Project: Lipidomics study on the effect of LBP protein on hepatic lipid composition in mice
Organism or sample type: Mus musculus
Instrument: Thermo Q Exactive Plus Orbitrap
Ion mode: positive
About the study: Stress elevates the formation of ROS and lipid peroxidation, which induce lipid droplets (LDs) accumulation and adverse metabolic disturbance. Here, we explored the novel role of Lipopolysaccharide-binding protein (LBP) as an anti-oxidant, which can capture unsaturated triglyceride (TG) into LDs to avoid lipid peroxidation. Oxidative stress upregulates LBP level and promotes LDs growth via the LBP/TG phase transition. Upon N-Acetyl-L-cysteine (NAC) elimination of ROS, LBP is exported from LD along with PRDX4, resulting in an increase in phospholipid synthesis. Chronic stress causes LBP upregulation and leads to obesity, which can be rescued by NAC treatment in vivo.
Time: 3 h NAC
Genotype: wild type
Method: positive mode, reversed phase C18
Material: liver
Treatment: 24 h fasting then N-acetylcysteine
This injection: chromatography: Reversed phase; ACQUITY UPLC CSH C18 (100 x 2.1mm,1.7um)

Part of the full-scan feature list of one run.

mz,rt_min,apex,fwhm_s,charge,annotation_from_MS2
664.587,12.44,2.2e7,5,1,
833.708,12.48,2.0e7,7,1,
801.683,12.51,9.0e8,8,1,
823.664,12.51,5.4e7,9,1,
832.239,12.59,5.3e7,7,1,
269.226,12.64,1.6e8,7,1,
634.613,12.73,4.4e7,7,1,Cer 41:2;O2; C41H79NO3 [M+H]+
656.595,12.73,1.7e7,7,1,C41H79NNaO3+
616.602,12.73,1.6e7,7,1,
624.628,12.77,4.1e7,7,1,
608.597,12.80,1.9e7,7,1,Cer 39:1;O2; C39H77NO3 [M+H]+
798.680,12.89,5.6e7,6,1,HexCer 41:1;O2; C47H91NO8 [M+H]+
647.458,12.91,3.5e8,5,1,
634.613,12.93,3.1e7,5,1,
619.526,12.95,5.1e7,6,1,
974.749,12.95,3.3e7,6,1,Hex2Cer 42:1;O2; C54H103NO13 [M+H]+
614.571,12.97,1.9e7,6,1,DG 34:0; C37H72O5 [M+NH4]+
269.226,12.99,4.0e7,8,1,
837.679,13.01,6.6e7,9,1,
815.698,13.03,1.3e9,8,1,C47H96N2O6P+
744.591,13.03,1.5e8,8,1,
727.565,13.03,5.8e7,5,1,
772.623,13.03,1.6e7,8,1,PC O-36:2; C44H86NO7P [M+H]+
640.587,13.08,2.1e7,6,1,DG 36:1; C39H74O5 [M+NH4]+
648.628,13.25,7.1e8,6,1,Cer 42:2;O2; C42H81NO3 [M+H]+
630.617,13.25,2.7e8,6,1,
670.610,13.25,4.2e7,8,1,
1296.248,13.25,3.0e7,5,1,
1318.229,13.25,2.7e7,5,1,
735.732,13.25,2.5e7,6,1,
749.748,13.27,4.2e7,6,1,
622.613,13.32,2.5e8,6,1,Cer 40:1;O2; C40H79NO3 [M+H]+
604.602,13.32,1.0e8,6,1,
723.733,13.32,1.6e7,6,1,
644.595,13.34,2.0e7,8,1,C40H79NNaO3+
812.696,13.38,5.1e7,6,1,HexCer 42:1;O2; C48H93NO8 [M+H]+
906.258,13.40,3.2e7,5,1,
829.714,13.53,4.9e7,6,1,
269.226,13.57,2.6e9,8,1,
213.163,13.57,3.1e7,6,1,C16H21+
525.466,13.57,1.7e7,8,1,
201.163,13.59,1.8e7,8,1,
814.669,13.77,1.6e7,7,1,
636.628,13.83,2.8e8,5,1,Cer 41:1;O2; C41H81NO3 [M+H]+
618.618,13.83,1.1e8,5,1,
658.610,13.83,3.4e7,7,1,
737.748,13.83,2.0e7,7,1,
647.558,14.01,3.1e7,7,1,
642.603,14.01,1.7e7,7,1,DG 36:0; C39H76O5 [M+NH4]+
980.277,14.10,2.5e7,7,1,
269.226,14.15,8.3e7,7,1,
650.644,14.33,4.1e8,6,1,Cer 42:1;O2; C42H83NO3 [M+H]+
632.633,14.33,1.5e8,6,1,
672.626,14.33,2.5e7,8,1,
751.764,14.33,2.4e7,6,1,
736.644,14.39,2.3e7,7,1,
914.721,14.50,2.2e7,6,1,C59H96NO6+
888.706,14.50,1.7e7,13,1,TG 54:10; C57H90O6 [M+NH4]+
838.691,14.52,2.3e7,30,-,TG 50:7; C53H88O6 [M+NH4]+
812.654,14.54,1.1e9,5,1,
795.627,14.54,3.2e8,5,1,
840.684,14.54,9.9e7,7,1,
817.608,14.54,5.3e7,7,1,
940.737,14.62,5.8e7,6,1,TG 58:12; C61H94O6 [M+NH4]+
269.226,14.66,5.3e8,6,1,
914.722,14.68,2.7e7,10,1,C59H92O6 [M+NH4]+
814.691,14.70,5.4e7,19,1,TG 48:5; C51H88O6 [M+NH4]+
762.659,14.72,5.1e7,6,1,TG 44:3; C47H84O6 [M+NH4]+
1054.296,14.74,2.5e7,5,1,
864.706,14.76,5.8e7,15,1,TG 52:8; C55H90O6 [M+NH4]+
788.675,14.76,3.6e7,8,1,TG 46:4; C49H86O6 [M+NH4]+
664.660,14.79,2.7e7,5,1,Cer 43:1;O2; C43H85NO3 [M+H]+
994.784,14.87,1.6e7,6,1,C65H104NO6+
966.753,14.89,9.7e7,8,1,C61H101NNaO6+
1016.769,14.92,2.2e7,5,1,C65H103NNaO6+
840.705,14.93,1.5e8,15,1,TG 50:6; C53H90O6 [M+NH4]+
910.746,14.93,2.2e7,6,1,
890.722,14.97,7.9e7,11,1,
916.737,14.99,1.9e8,10,1,
1440.988,14.99,3.8e7,7,1,
940.737,14.99,3.2e7,5,1,TG 58:12; C61H94O6 [M+NH4]+
864.706,15.04,6.7e7,6,1,
942.752,15.08,5.1e8,9,1,
1467.002,15.08,1.9e8,12,1,
599.502,15.08,9.8e7,13,1,
1449.976,15.08,4.7e7,13,1,
970.782,15.08,4.2e7,11,1,C63H104NO6+
992.768,15.12,3.0e8,6,1,TG 62:14; C65H98O6 [M+NH4]+
1020.799,15.12,1.6e7,6,1,
892.736,15.14,4.2e8,7,1,TG 54:8; C57H94O6 [M+NH4]+
764.674,15.16,9.5e7,6,1,
866.721,15.17,2.7e8,8,1,
828.706,15.19,2.2e7,8,1,TG 49:5; C52H90O6 [M+NH4]+
1493.017,15.21,1.8e7,11,1,
916.737,15.23,9.7e7,7,1,
1129.315,15.23,2.7e7,5,1,
1128.314,15.23,2.3e7,5,-,
816.706,15.25,3.7e8,7,1,
845.736,15.25,2.4e7,17,1,
790.690,15.27,1.2e8,10,1,TG 46:3; C49H88O6 [M+NH4]+
890.722,15.27,6.7e7,6,1,
918.753,15.34,1.0e9,7,1,
1002.848,15.34,1.9e7,7,1,
854.721,15.34,1.7e7,10,1,TG 51:6; C54H92O6 [M+NH4]+
923.708,15.34,1.6e7,7,1,
988.833,15.34,1.6e7,7,1,
968.768,15.36,5.2e8,4,1,TG 60:12; C63H98O6 [M+NH4]+
994.785,15.36,8.9e7,4,1,TG 62:13; C65H100O6 [M+NH4]+
842.721,15.40,3.4e8,13,1,TG 50:5; C53H92O6 [M+NH4]+
942.752,15.41,1.7e8,5,1,TG 58:11; C61H96O6 [M+NH4]+
868.737,15.43,1.0e9,5,1,
892.737,15.43,4.3e8,5,1,TG 54:8; C57H94O6 [M+NH4]+
952.830,15.43,2.2e7,6,1,C61H110NO6+
938.816,15.43,2.0e7,5,1,
898.776,15.43,1.7e7,5,1,
886.747,15.45,4.8e7,5,1,
1469.018,15.47,5.6e7,7,1,
912.761,15.47,3.0e7,5,1,
978.847,15.48,3.1e7,11,1,
894.752,15.50,1.9e9,9,1,
964.832,15.50,2.3e7,15,1,
223.685,15.50,2.1e7,9,2,
944.768,15.54,2.1e9,7,1,TG 58:10; C61H98O6 [M+NH4]+
972.797,15.54,7.2e7,10,1,
236.189,15.54,2.7e7,7,2,
1028.863,15.54,2.5e7,7,1,
1014.848,15.54,1.9e7,6,1,
236.439,15.54,1.8e7,5,-,
1203.334,15.57,3.4e7,4,1,
1202.333,15.59,2.8e7,4,-,
968.768,15.61,5.2e8,4,1,TG 60:12; C63H98O6 [M+NH4]+
994.785,15.61,1.3e8,6,1,TG 62:13; C65H100O6 [M+NH4]+
868.737,15.63,7.8e8,7,1,
952.830,15.63,1.6e7,8,1,C61H110NO6+
842.722,15.66,4.1e8,4,1,TG 50:5; C53H92O6 [M+NH4]+
766.691,15.66,3.2e7,5,1,TG 44:1; C47H88O6 [M+NH4]+
882.753,15.68,6.2e7,6,1,
856.737,15.68,6.2e7,8,1,TG 51:5; C54H94O6 [M+NH4]+
804.706,15.68,3.4e7,5,1,TG 47:3; C50H90O6 [M+NH4]+
830.722,15.68,2.5e7,13,1,TG 49:4; C52H92O6 [M+NH4]+
906.753,15.69,1.5e8,5,1,TG 55:8; C58H96O6 [M+NH4]+
792.706,15.71,3.3e8,5,1,
932.768,15.71,4.2e7,6,1,TG 57:9; C60H98O6 [M+NH4]+
946.782,15.73,4.9e8,5,1,
925.723,15.73,2.8e7,5,1,
1004.863,15.73,2.7e7,5,1,
920.768,15.75,2.5e9,5,1,TG 56:8; C59H98O6 [M+NH4]+
818.721,15.75,3.2e8,7,1,
996.800,15.75,6.5e7,8,1,TG 62:12; C65H102O6 [M+NH4]+
230.189,15.75,2.9e7,5,2,
990.848,15.75,2.3e7,5,1,
230.439,15.75,1.8e7,5,-,
844.737,15.80,1.3e9,7,1,TG 50:4; C53H94O6 [M+NH4]+
944.768,15.80,4.5e8,4,1,TG 58:10; C61H98O6 [M+NH4]+
970.784,15.80,2.3e8,7,1,TG 60:11; C63H100O6 [M+NH4]+
211.181,15.80,1.6e7,7,-,
940.831,15.82,1.9e7,5,1,
870.753,15.84,1.8e9,15,1,
217.685,15.84,2.2e7,9,2,
954.846,15.84,2.0e7,5,1,
573.486,15.84,1.7e7,6,1,
269.226,15.86,2.4e7,5,1,
980.862,15.87,2.5e7,5,1,
901.723,15.87,1.8e7,5,1,
1278.350,15.87,1.7e7,4,-,
896.768,15.89,4.5e9,5,1,TG 54:6; C57H98O6 [M+NH4]+
599.503,15.89,5.2e7,5,1,
224.188,15.89,4.5e7,5,2,
224.195,15.89,3.3e7,5,2,
224.439,15.89,2.8e7,5,-,
879.744,15.89,2.1e7,3,1,C57H98O6 [M+H]+
224.446,15.89,2.0e7,4,-,
966.846,15.89,1.8e7,7,1,
920.768,15.94,3.2e9,6,1,
230.189,15.94,3.2e7,6,-,
230.439,15.94,2.2e7,6,-,
230.196,15.94,2.1e7,5,-,
1004.863,15.94,2.0e7,4,1,
946.783,15.96,1.1e9,7,1,
806.722,15.98,1.6e7,10,1,TG 47:2; C50H92O6 [M+NH4]+
972.799,16.00,7.4e7,14,1,TG 60:10; C63H102O6 [M+NH4]+
832.737,16.02,4.0e7,10,1,TG 49:3; C52H94O6 [M+NH4]+
858.753,16.05,5.7e8,5,1,TG 51:4; C54H96O6 [M+NH4]+
884.768,16.05,3.2e8,5,1,
996.800,16.07,2.2e7,5,1,
948.798,16.09,5.0e8,7,1,
908.768,16.09,6.5e7,8,1,TG 55:7; C58H98O6 [M+NH4]+
882.753,16.09,3.9e7,4,-,TG 53:6; C56H96O6 [M+NH4]+
976.826,16.09,1.9e7,5,1,
224.196,16.11,2.0e7,6,-,
230.700,16.11,1.6e7,6,-,
896.769,16.12,2.9e9,6,1,
922.783,16.12,2.3e9,6,1,
224.189,16.12,3.7e7,5,-,
230.693,16.12,2.9e7,5,2,
224.440,16.12,2.3e7,5,-,
230.943,16.12,2.0e7,5,-,
794.722,16.14,5.8e7,5,1,
934.784,16.16,8.9e7,4,1,TG 57:8; C60H100O6 [M+NH4]+
998.815,16.16,2.6e7,10,1,TG 62:11; C65H104O6 [M+NH4]+
960.799,16.16,1.6e7,4,1,TG 59:9; C62H102O6 [M+NH4]+
911.786,16.16,1.6e7,11,-,
820.737,16.17,8.7e8,4,1,TG 48:2; C51H94O6 [M+NH4]+
974.813,16.17,4.5e7,17,1,
547.471,16.17,1.7e7,4,-,
846.753,16.19,2.7e9,4,1,TG 50:3; C53H96O6 [M+NH4]+
211.685,16.19,3.2e7,4,-,
573.486,16.19,2.3e7,4,1,
1701.489,16.19,2.1e7,3,1,
930.846,16.19,1.9e7,4,1,
211.936,16.19,1.9e7,4,-,
601.519,16.21,2.7e7,9,-,C39H69O4+
218.189,16.23,6.3e7,7,2,
218.440,16.23,3.8e7,7,-,
872.768,16.24,5.3e9,7,1,
575.502,16.24,6.2e7,8,1,C37H67O4+
956.862,16.24,5.6e7,6,1,
1727.503,16.24,3.2e7,6,1,
218.196,16.24,3.2e7,6,2,
942.847,16.24,2.7e7,7,1,
855.741,16.24,2.4e7,6,1,C55H98O6 [M+H]+
218.446,16.24,1.9e7,6,-,
898.783,16.26,2.6e9,10,1,TG 54:5; C57H100O6 [M+NH4]+
599.503,16.26,4.5e7,6,1,
224.692,16.26,3.0e7,10,-,
1753.518,16.26,2.2e7,6,1,
224.943,16.26,1.8e7,10,-,
224.700,16.26,1.6e7,9,-,
922.783,16.31,1.8e9,4,1,
896.768,16.31,6.2e8,4,1,TG 54:6; C57H98O6 [M+NH4]+
230.693,16.31,2.0e7,4,-,
948.799,16.35,4.1e8,8,1,
974.815,16.35,6.2e7,7,1,TG 60:9; C63H104O6 [M+NH4]+
834.753,16.39,2.1e8,6,1,TG 49:2; C52H96O6 [M+NH4]+
860.769,16.40,6.6e8,4,1,TG 51:3; C54H98O6 [M+NH4]+
950.814,16.42,5.4e8,9,1,TG 58:7; C61H104O6 [M+NH4]+
976.830,16.42,6.2e7,8,1,TG 60:8; C63H106O6 [M+NH4]+
886.784,16.44,5.8e8,7,1,TG 53:4; C56H100O6 [M+NH4]+
912.799,16.44,1.3e8,7,1,
231.196,16.44,1.8e7,9,2,
924.799,16.46,1.4e9,9,1,TG 56:6; C59H102O6 [M+NH4]+
982.879,16.46,2.1e7,6,1,
936.799,16.49,6.0e7,5,1,TG 57:7; C60H102O6 [M+NH4]+
910.784,16.49,5.0e7,4,1,C58H104NO6+
822.753,16.51,4.1e8,3,1,TG 48:1; C51H96O6 [M+NH4]+
1679.506,16.52,1.5e7,5,1,
848.768,16.54,1.4e9,7,1,TG 50:2; C53H98O6 [M+NH4]+
932.861,16.54,1.6e7,6,1,
874.784,16.56,4.7e9,8,1,
575.502,16.56,6.6e7,8,1,
1731.534,16.56,5.3e7,5,1,
218.693,16.56,4.8e7,10,2,
577.518,16.56,3.9e7,8,1,
1705.520,16.56,3.3e7,6,1,
218.943,16.56,3.0e7,10,-,
944.861,16.56,2.6e7,13,1,
218.950,16.56,2.0e7,8,-,
601.518,16.58,6.2e7,9,1,C39H70O5 [M+H-H2O]+
958.878,16.58,4.1e7,8,1,
218.699,16.58,3.4e7,8,2,
1757.551,16.60,1.8e7,9,1,
900.799,16.62,2.5e9,9,1,
225.196,16.62,2.5e7,10,2,
603.534,16.62,2.2e7,10,1,
225.447,16.62,1.6e7,9,-,
976.830,16.65,4.0e7,5,1,TG 60:8; C63H106O6 [M+NH4]+
912.800,16.65,3.4e7,5,1,TG 55:5; C58H102O6 [M+NH4]+
886.784,16.65,2.1e7,6,1,TG 53:4; C56H100O6 [M+NH4]+
900.880,16.65,1.6e7,5,-,
924.799,16.67,3.2e8,4,1,TG 56:6; C59H102O6 [M+NH4]+
950.815,16.67,2.2e8,5,1,
872.769,16.67,1.6e8,4,1,
896.768,16.67,5.8e7,4,1,
922.782,16.67,3.1e7,4,1,
920.768,16.67,2.8e7,4,1,
870.752,16.67,2.6e7,4,1,
846.754,16.67,2.3e7,4,1,TG 50:3; C53H96O6 [M+NH4]+
758.568,16.67,2.2e7,8,-,C42H81NO8P+
836.769,16.71,1.2e8,4,1,TG 49:1; C52H98O6 [M+NH4]+
666.618,16.72,7.8e7,4,1,CE 18:2; C45H76O2 [M+NH4]+
1315.200,16.72,2.2e7,4,1,
888.799,16.74,1.1e9,5,1,TG 53:3; C56H102O6 [M+NH4]+
862.784,16.74,5.7e8,6,1,TG 51:2; C54H100O6 [M+NH4]+
914.815,16.74,2.3e8,6,1,TG 55:4; C58H104O6 [M+NH4]+
369.351,16.74,1.2e8,5,1,C27H45+
978.846,16.75,4.5e7,9,1,TG 60:7; C63H108O6 [M+NH4]+
952.830,16.77,2.2e8,9,1,TG 58:6; C61H106O6 [M+NH4]+
926.815,16.81,1.0e9,5,1,TG 56:5; C59H104O6 [M+NH4]+
876.800,16.85,3.8e9,8,1,TG 52:2; C55H102O6 [M+NH4]+
850.784,16.85,1.1e9,5,1,
577.518,16.85,1.1e8,6,1,C37H69O4+
824.769,16.85,7.6e7,5,1,
603.534,16.85,6.5e7,6,1,C39H71O4+
1735.566,16.85,5.7e7,5,1,
1709.551,16.85,4.5e7,4,1,
219.197,16.85,4.0e7,8,2,
219.203,16.85,2.7e7,7,2,
219.447,16.85,2.4e7,8,-,
551.502,16.85,2.1e7,5,1,
219.454,16.85,1.6e7,7,-,
928.830,16.89,3.0e8,9,1,TG 56:4; C59H106O6 [M+NH4]+
778.763,16.89,6.6e7,5,1,
761.737,16.89,3.5e7,5,1,
1761.580,16.89,2.7e7,7,1,
902.814,16.91,2.3e9,8,1,TG 54:3; C57H104O6 [M+NH4]+
225.700,16.91,2.5e7,6,2,
752.748,16.91,2.5e7,4,1,
986.909,16.91,1.8e7,14,1,
575.502,16.91,1.8e7,4,1,
601.519,16.91,1.7e7,5,1,C39H70O5 [M+H-H2O]+
225.951,16.91,1.6e7,6,-,
579.533,16.91,1.6e7,3,1,
735.721,16.91,1.6e7,5,1,C48H95O4+
978.846,16.96,1.8e7,5,-,TG 60:7; C63H108O6 [M+NH4]+
940.831,16.96,1.8e7,5,1,TG 57:5; C60H106O6 [M+NH4]+
952.831,16.97,4.8e7,5,1,C61H106O6 [M+NH4]+
946.877,16.97,2.0e7,16,1,
960.893,16.99,2.9e7,15,1,
980.862,16.99,2.9e7,8,1,TG 60:6; C63H110O6 [M+NH4]+
890.815,17.01,4.7e8,5,1,TG 53:2; C56H104O6 [M+NH4]+
864.800,17.01,2.5e8,4,1,TG 51:1; C54H102O6 [M+NH4]+
954.846,17.01,9.0e7,10,1,TG 58:5; C61H108O6 [M+NH4]+
838.784,17.01,2.7e7,5,1,TG 49:0; C52H100O6 [M+NH4]+
916.830,17.03,2.1e8,6,1,TG 55:3; C58H106O6 [M+NH4]+
860.805,17.03,3.6e7,5,1,C55H102O5 [M+NH4]+
942.846,17.03,1.9e7,7,1,TG 57:4; C60H108O6 [M+NH4]+
834.789,17.05,1.5e7,5,1,C53H100O5 [M+NH4]+
886.821,17.06,2.2e7,5,1,C57H108NO5+
1319.231,17.08,1.2e8,4,1,
668.633,17.08,9.3e7,4,1,CE 18:1; C45H78O2 [M+NH4]+
1019.950,17.08,1.9e7,4,-,
369.351,17.10,6.6e8,4,1,C27H45+
1293.216,17.10,3.7e7,4,1,
912.835,17.11,1.6e7,5,-,
904.831,17.13,1.4e9,6,1,TG 54:2; C57H106O6 [M+NH4]+
930.846,17.13,3.3e8,7,1,
605.550,17.13,3.4e7,5,1,
878.815,17.15,1.6e9,6,1,TG 52:1; C55H104O6 [M+NH4]+
852.800,17.15,1.9e8,5,1,
956.862,17.15,4.9e7,9,1,TG 58:4; C61H110O6 [M+NH4]+
579.534,17.15,2.4e7,5,1,
1739.597,17.15,1.9e7,4,1,
1765.613,17.15,1.7e7,4,1,
219.700,17.15,1.7e7,6,2,
962.908,17.17,2.6e7,10,1,
948.893,17.17,1.9e7,10,1,
988.925,17.17,1.8e7,8,1,
780.779,17.18,4.2e7,5,1,
763.753,17.18,2.9e7,5,1,
806.795,17.18,2.1e7,5,1,
982.878,17.18,1.7e7,13,1,TG 60:5; C63H112O6 [M+NH4]+
892.830,17.27,9.6e7,4,1,TG 53:1; C56H106O6 [M+NH4]+
918.846,17.27,7.2e7,7,1,TG 55:2; C58H108O6 [M+NH4]+
862.821,17.27,7.1e7,7,1,C55H104O5 [M+NH4]+
836.805,17.27,6.2e7,4,1,
944.861,17.27,2.1e7,7,1,C60H114NO6+
563.539,17.27,1.8e7,4,1,
888.837,17.29,2.8e7,7,1,C57H106O5 [M+NH4]+
914.852,17.32,1.9e7,8,1,
932.862,17.37,1.4e8,6,1,TG 56:2; C59H110O6 [M+NH4]+
958.878,17.37,6.8e7,6,1,TG 58:3; C61H112O6 [M+NH4]+
906.846,17.39,2.9e8,5,1,TG 54:1; C57H108O6 [M+NH4]+
984.894,17.39,3.5e7,7,1,C63H118NO6+
880.828,17.40,1.5e8,6,1,C55H110NO6+
369.351,17.44,4.1e7,5,1,C27H45+
872.769,17.51,1.2e8,5,1,
898.783,17.51,7.1e7,5,1,
864.837,17.51,7.0e7,6,1,C55H106O5 [M+NH4]+
896.768,17.51,4.9e7,5,1,
922.783,17.51,2.8e7,5,1,
920.769,17.51,2.5e7,5,1,
870.754,17.51,2.1e7,5,1,
924.797,17.51,2.1e7,5,1,
890.852,17.52,4.3e7,7,1,C57H112NO5+
916.867,17.52,3.5e7,6,1,
838.821,17.52,2.8e7,5,1,
960.893,17.58,3.6e7,8,1,C61H118NO6+
908.860,17.60,3.9e7,6,1,
986.909,17.60,2.8e7,8,1,TG 60:3; C63H116O6 [M+NH4]+
934.877,17.60,2.4e7,5,1,
1090.952,17.71,2.3e7,5,1,
1064.937,17.71,2.0e7,8,1,
892.868,17.73,3.9e7,5,1,C57H114NO5+
918.883,17.73,2.8e7,6,1,C59H116NO5+
866.853,17.73,2.3e7,5,1,
944.900,17.73,2.0e7,6,1,
988.925,17.80,2.0e7,5,1,TG 60:2; C63H118O6 [M+NH4]+
1092.966,17.88,3.1e7,8,1,
791.668,17.88,2.2e7,6,1,
1066.950,17.90,3.4e8,5,1,
1049.925,17.90,7.7e7,5,1,
1151.045,17.90,5.9e7,5,1,
1195.123,17.90,3.9e7,5,1,
1137.029,17.90,2.9e7,5,1,
920.899,17.92,1.7e7,5,1,
1090.951,17.94,1.5e7,6,1,
874.783,18.03,2.3e8,5,1,
872.769,18.03,2.0e8,5,1,
898.782,18.03,1.4e8,5,1,TG 54:5; C57H100O6 [M+NH4]+
900.797,18.03,1.1e8,5,1,
